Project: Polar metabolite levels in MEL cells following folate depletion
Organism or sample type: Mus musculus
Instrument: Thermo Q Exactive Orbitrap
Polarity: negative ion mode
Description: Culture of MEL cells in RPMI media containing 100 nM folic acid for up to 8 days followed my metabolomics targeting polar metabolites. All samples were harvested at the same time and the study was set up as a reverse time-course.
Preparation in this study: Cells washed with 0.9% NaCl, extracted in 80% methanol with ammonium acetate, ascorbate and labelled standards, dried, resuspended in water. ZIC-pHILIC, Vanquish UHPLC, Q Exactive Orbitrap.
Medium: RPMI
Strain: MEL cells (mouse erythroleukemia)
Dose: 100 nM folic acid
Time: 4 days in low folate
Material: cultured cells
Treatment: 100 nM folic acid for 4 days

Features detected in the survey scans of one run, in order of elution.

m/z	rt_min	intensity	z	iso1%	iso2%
198.924	19.97	5.4e4	-	-	-
605.656	19.97	4.9e4	-	-	-
452.765	19.97	4.9e4	-	-	-
214.937	19.97	4.8e4	-	-	-
635.629	19.97	4.7e4	-	-	-
120.962	19.97	4.6e4	-	-	-
774.605	19.97	4.5e4	-	-	-
644.645	19.97	4.5e4	-	-	-
210.883	19.97	4.4e4	-	-	-
508.718	19.97	3.9e4	-	-	-
262.911	19.97	3.7e4	-	-	-
160.895	19.97	3.6e4	-	-	-
144.955	19.97	3.3e4	-	-	-
145.051	19.97	2.7e4	-	-	-
674.648	19.99	2.4e5	-	-	-
340.815	19.99	2.4e5	-	-	-
239.863	19.99	1.7e5	-	-	-
676.646	19.99	1.5e5	-	-	-
116.965	19.99	1.3e5	-	-	-
166.055	19.99	1.1e5	-	-	-
240.864	19.99	1.0e5	-	-	-
752.559	19.99	9.9e4	-	-	-
116.994	19.99	9.5e4	-	-	-
150.947	19.99	8.9e4	-	-	-
852.516	19.99	7.8e4	-	-	-
198.896	19.99	7.1e4	-	-	-
716.602	19.99	6.8e4	-	-	-
598.732	19.99	6.1e4	-	-	-
926.428	19.99	5.6e4	-	-	-
236.980	19.99	5.3e4	-	-	-
217.920	19.99	4.5e4	-	-	-
546.674	19.99	4.4e4	-	-	-
990.427	19.99	3.5e4	-	-	-
708.566	19.99	3.1e4	-	-	-
232.906	20.01	2.6e5	-	-	-
570.653	20.01	1.2e5	-	-	-
294.853	20.01	9.2e4	-	-	-
276.896	20.01	8.7e4	-	-	-
339.820	20.01	6.4e4	-	-	-
436.790	20.01	5.2e4	-	-	-
182.911	20.01	3.5e4	-	-	-
238.885	20.04	1.2e5	-	-	-
261.910	20.04	5.9e4	-	-	-
370.807	20.04	5.1e4	-	-	-
234.904	20.04	4.7e4	-	-	-
194.950	20.06	1.2e5	-	-	-
396.798	20.06	1.2e5	-	-	-
117.955	20.06	9.9e4	-	-	-
635.659	20.06	4.5e4	-	-	-
114.926	20.06	3.5e4	-	-	-
278.878	20.06	3.4e4	-	-	-
236.766	20.06	2.9e4	-	-	-
600.731	20.06	2.6e4	-	-	-
160.957	20.09	1.0e5	-	-	-
150.960	20.09	9.9e4	-	-	-
160.944	20.09	8.6e4	-	-	-
72.968	20.09	5.5e4	-	-	-
392.776	20.09	4.4e4	-	-	-
236.743	20.09	3.5e4	-	-	-
157.941	20.09	3.4e4	-	-	-
158.938	20.11	4.8e4	-	-	-
215.980	20.13	4.0e4	-	-	-
116.969	20.13	3.8e4	-	-	-
116.945	20.13	2.9e4	-	-	-
254.864	20.16	1.7e5	-	-	-
176.939	20.16	6.9e4	-	-	-
134.048	20.16	6.0e4	-	-	-
198.915	20.16	3.5e4	-	-	-
256.861	20.16	2.7e4	-	-	-
116.967	20.18	5.0e4	-	-	-
172.918	20.21	2.8e5	-	-	-
156.940	20.21	1.8e5	-	-	-
266.893	20.21	3.2e4	-	-	-
235.122	20.21	3.0e4	-	-	-
192.916	20.23	2.6e4	-	-	-
120.973	20.26	4.6e5	-	-	-
134.048	20.28	6.1e4	-	-	-
98.949	20.28	4.3e4	-	-	-
210.927	20.33	8.8e4	-	-	-
84.009	20.41	4.7e5	-	-	-
162.941	20.51	3.9e4	-	-	-
89.025	20.53	4.8e5	-	-	-
95.980	20.53	1.5e5	-	-	-
96.978	20.53	1.0e5	-	-	-
464.765	20.53	6.5e4	-	-	-
382.820	20.56	7.1e4	-	-	-
448.791	20.56	3.8e4	-	-	-
366.846	20.63	5.1e4	-	-	-
89.025	20.71	4.9e5	-	-	-
128.036	20.71	3.1e5	-	-	-
101.025	20.71	2.8e5	-	-	-
110.025	20.71	2.7e5	-	-	-
84.009	20.76	2.5e5	-	-	-
154.948	20.81	2.7e4	-	-	-
120.973	20.86	3.5e5	-	-	-
110.025	20.86	2.5e5	-	-	-
95.981	20.96	1.3e5	-	-	-
